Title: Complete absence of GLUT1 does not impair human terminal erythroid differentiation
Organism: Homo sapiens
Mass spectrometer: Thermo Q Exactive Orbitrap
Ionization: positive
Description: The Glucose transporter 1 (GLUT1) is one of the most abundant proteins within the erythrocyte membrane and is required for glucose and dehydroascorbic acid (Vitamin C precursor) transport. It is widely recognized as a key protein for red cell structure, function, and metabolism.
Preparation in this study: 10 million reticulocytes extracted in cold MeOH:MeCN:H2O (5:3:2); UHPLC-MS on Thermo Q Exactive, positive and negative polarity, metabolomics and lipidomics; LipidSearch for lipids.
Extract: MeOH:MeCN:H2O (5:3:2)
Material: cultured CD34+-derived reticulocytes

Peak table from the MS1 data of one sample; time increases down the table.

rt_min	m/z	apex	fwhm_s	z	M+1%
3.94	291.8839	2.0e5	10	-	-
3.94	316.7964	1.8e5	6	-	-
3.94	204.9408	1.5e5	9	-	-
3.94	245.8547	1.0e5	10	-	-
3.94	659.7467	9.1e4	3	-	-
3.94	172.8625	9.0e4	8	-	-
3.94	306.8938	8.1e4	8	-	-
3.94	243.3951	7.8e4	8	-	-
3.94	250.3846	7.7e4	5	-	-
3.94	582.6570	7.7e4	8	-	-
3.94	132.9748	7.4e4	13	-	-
3.94	201.8648	6.1e4	3	-	-
3.94	130.0498	4.8e4	7	-	-
3.95	224.0114	1.8e5	8	-	-
3.95	395.7949	8.4e4	8	-	-
3.95	102.5088	7.8e4	8	-	-
3.95	119.0255	7.7e4	18	-	-
3.95	175.4917	7.2e4	6	-	-
3.95	184.4276	5.1e4	3	-	-
3.95	305.8988	2.6e5	8	-	-
3.95	779.6089	1.3e5	3	-	-
3.95	320.7922	6.6e4	2	-	-
3.95	199.1802	5.1e4	2	-	-
3.96	714.6415	9.0e4	4	-	-
3.96	120.9651	5.2e4	13	-	-
3.96	405.8239	4.6e4	5	-	-
3.96	98.0165	1.5e5	13	-	-
3.96	110.9535	1.4e5	21	-	-
3.96	213.9459	6.6e4	4	-	-
3.96	96.9723	5.1e4	9	-	-
3.96	129.9540	4.9e4	5	-	-
3.96	74.0608	4.1e4	2	-	-
3.97	183.9853	2.6e5	7	-	-
3.97	89.0034	1.7e5	4	-	-
3.97	119.9572	1.6e5	17	-	-
3.97	145.9853	1.2e5	11	-	-
3.97	364.7972	1.1e5	10	-	-
3.97	190.9432	9.6e4	9	-	-
3.97	132.9775	7.3e4	9	-	-
3.97	74.9383	7.3e4	19	-	-
3.97	96.0114	6.7e4	10	-	-
3.97	99.9697	6.1e4	8	-	-
3.97	121.9568	5.6e4	19	-	-
3.97	196.9932	5.6e4	10	-	-
3.97	247.8629	1.3e5	7	-	-
3.97	133.9745	1.1e5	4	-	-
3.97	218.8672	1.1e5	9	-	-
3.97	70.4945	4.8e4	2	-	-
3.98	77.5010	1.9e5	7	-	-
3.98	331.9143	1.1e5	7	-	-
3.98	87.5063	1.1e5	4	-	-
3.98	356.7661	6.7e4	10	-	-
3.98	454.6929	6.6e4	6	-	-
3.98	290.9126	6.4e4	4	-	-
3.98	349.8105	6.3e4	9	-	-
3.98	92.0069	2.3e5	7	-	-
3.98	300.9201	1.7e5	5	-	-
3.98	336.8020	1.4e5	8	-	-
3.98	152.9623	1.3e5	8	-	-
3.98	366.7976	1.1e5	13	-	-
3.98	109.9620	9.1e4	14	-	-
3.98	98.9697	9.0e4	8	-	-
3.98	261.8941	8.6e4	4	-	-
3.98	83.9305	7.3e4	20	-	-
3.98	201.8648	6.9e4	5	-	-
3.98	245.8652	6.8e4	11	-	-
3.98	163.9647	6.5e4	8	-	-
3.98	93.0049	4.3e4	3	-	-
3.98	156.8672	4.1e4	3	-	-
3.99	286.8911	2.3e5	9	-	-
3.99	129.9790	1.9e5	11	-	-
3.99	118.9675	1.8e5	7	-	-
3.99	127.9722	1.7e5	14	-	-
3.99	247.9429	1.5e5	14	-	-
3.99	142.9556	1.2e5	11	-	-
3.99	113.9408	1.2e5	10	-	-
3.99	161.9695	1.1e5	31	-	-
3.99	165.9941	1.1e5	8	-	-
3.99	262.8771	1.0e5	8	-	-
3.99	90.9483	9.3e4	5	-	-
3.99	153.0107	9.3e4	9	-	-
3.99	290.8868	7.7e4	7	-	-
3.99	225.8890	7.7e4	13	-	-
3.99	263.9083	7.5e4	6	-	-
3.99	462.7260	6.8e4	6	-	-
3.99	184.4276	6.8e4	3	-	-
3.99	368.7929	6.6e4	4	-	-
3.99	109.9892	6.3e4	4	-	-
3.99	118.9428	6.1e4	12	-	-
3.99	67.9357	5.9e4	8	-	-
3.99	217.8598	5.8e4	10	-	-
3.99	244.9070	5.7e4	8	-	-
3.99	467.7458	5.5e4	4	-	-
3.99	179.9906	5.2e4	9	-	-
3.99	83.4989	5.1e4	5	-	-
3.99	267.8309	4.8e4	8	-	-
3.99	113.9970	4.1e4	3	-	-
3.99	95.9739	2.5e5	11	-	-
3.99	119.0139	2.5e5	24	-	-
3.99	157.9738	1.5e5	13	-	-
3.99	301.9041	9.4e4	8	-	-
3.99	327.9178	8.7e4	6	-	-
3.99	320.7923	7.6e4	5	-	-
3.99	193.4328	6.2e4	7	-	-
3.99	124.9676	5.3e4	5	-	-
3.99	110.5088	5.0e4	15	-	-
4.00	386.7789	4.6e4	7	-	-
4.00	263.8892	4.6e4	9	-	-
4.00	392.2871	4.5e4	2	-	-
4.01	87.5063	1.1e5	5	-	-
4.01	714.6408	7.7e4	2	-	-
4.01	136.9663	6.4e4	6	-	-
4.01	131.0220	5.0e4	5	-	-
4.01	213.9459	5.0e4	2	-	-
4.01	272.9017	2.6e5	13	-	-
4.01	166.9906	1.8e5	12	-	-
4.01	142.9665	1.6e5	21	-	-
4.01	234.9562	1.5e5	14	-	-
4.01	124.9776	9.3e4	11	-	-
4.01	105.5202	9.1e4	14	-	-
4.01	160.9724	8.5e4	9	-	-
4.01	172.9905	8.0e4	11	-	-
4.01	94.9463	5.6e4	2	-	-
4.01	168.9984	4.7e4	9	-	-
4.02	105.9541	1.8e5	11	-	-
4.02	110.9409	9.4e4	13	-	-
4.02	152.4890	7.3e4	1	-	-
4.02	250.3847	5.0e4	2	-	-
4.02	131.9617	1.9e5	14	-	-
4.02	86.0070	1.6e5	27	-	-
4.02	68.4959	1.4e5	17	-	-
4.02	66.4916	6.5e4	11	-	-
4.02	136.4625	6.2e4	11	-	-
4.02	102.9547	3.1e4	2	-	-
4.03	390.8368	4.8e4	4	-	-
4.03	135.9257	4.3e4	2	-	-
4.03	85.9461	7.2e4	16	-	-
4.03	404.8157	3.9e4	10	-	-
4.03	152.9723	3.3e4	8	-	-
4.04	137.9641	2.4e5	28	-	-
4.04	152.4773	1.9e5	16	-	-
4.04	151.9373	1.1e5	21	-	-
4.04	116.9763	4.7e4	7	-	-
4.04	319.7923	4.6e4	2	-	-
4.04	215.4595	4.2e4	6	-	-
4.04	250.8578	4.2e4	5	-	-
4.04	130.9329	5.1e4	7	-	-
4.04	123.9697	4.4e4	6	-	-
4.04	217.9490	3.9e4	9	-	-
4.05	138.4798	2.1e5	8	-	-
4.05	109.9696	7.4e4	17	-	-
4.06	193.9298	2.6e5	27	-	-
4.06	114.9717	2.5e5	18	-	-
4.06	147.9703	1.9e5	15	-	-
4.06	123.9644	1.6e5	13	-	-
4.06	133.9746	1.1e5	18	-	-
4.06	101.0120	8.4e4	7	-	-
4.06	126.9644	8.2e4	15	-	-
4.06	301.1406	4.5e4	7	-	-
4.06	149.9664	4.1e4	17	-	-
4.06	537.1652	3.5e4	15	-	-
4.06	88.0106	3.3e4	3	-	-
4.06	221.9936	3.2e4	2	-	-
4.06	200.9721	2.3e5	41	-	-
4.06	127.9796	3.9e4	7	-	-
4.06	274.9010	3.5e4	13	-	-
4.06	146.9611	3.5e4	3	-	-
4.07	84.9383	4.7e4	11	-	-
4.07	173.9846	3.9e4	9	-	-
4.07	72.0690	1.3e5	4	-	-
4.07	85.0403	1.0e5	7	-	-
4.07	148.9531	5.0e4	12	-	-
4.07	127.4572	5.0e4	5	-	-
4.07	267.9004	4.3e4	12	-	-
4.07	224.8813	3.7e4	6	-	-
4.07	158.9721	3.7e4	3	-	-
4.07	295.8962	3.4e4	6	-	-
4.07	131.9508	2.9e4	34	-	-
4.07	167.9442	2.5e4	1	-	-
4.08	135.9699	6.7e4	16	-	-
4.08	290.9124	4.2e4	5	-	-
4.08	94.9463	2.8e4	2	-	-
4.08	199.9876	2.7e5	14	-	-
4.09	276.8963	1.6e5	13	-	-
4.09	156.9659	1.4e5	29	-	-
4.09	304.8910	1.3e5	13	-	-
4.09	363.7892	1.0e5	19	-	-
4.09	179.0925	9.1e4	3	-	-
4.09	251.9285	5.5e4	6	-	-
4.09	310.8546	4.5e4	8	-	-
4.09	194.9465	3.5e4	4	-	-
4.09	162.0018	2.8e4	2	-	-
4.09	80.9962	2.5e4	3	-	-
4.10	92.0069	8.6e4	4	-	-
4.10	294.8624	6.3e4	15	-	-
4.10	190.9928	6.3e4	14	-	-
4.10	184.9607	5.5e4	20	-	-
4.10	345.8931	5.0e4	13	-	-
4.10	263.8648	4.7e4	13	-	-
4.10	227.9824	4.1e4	10	-	-
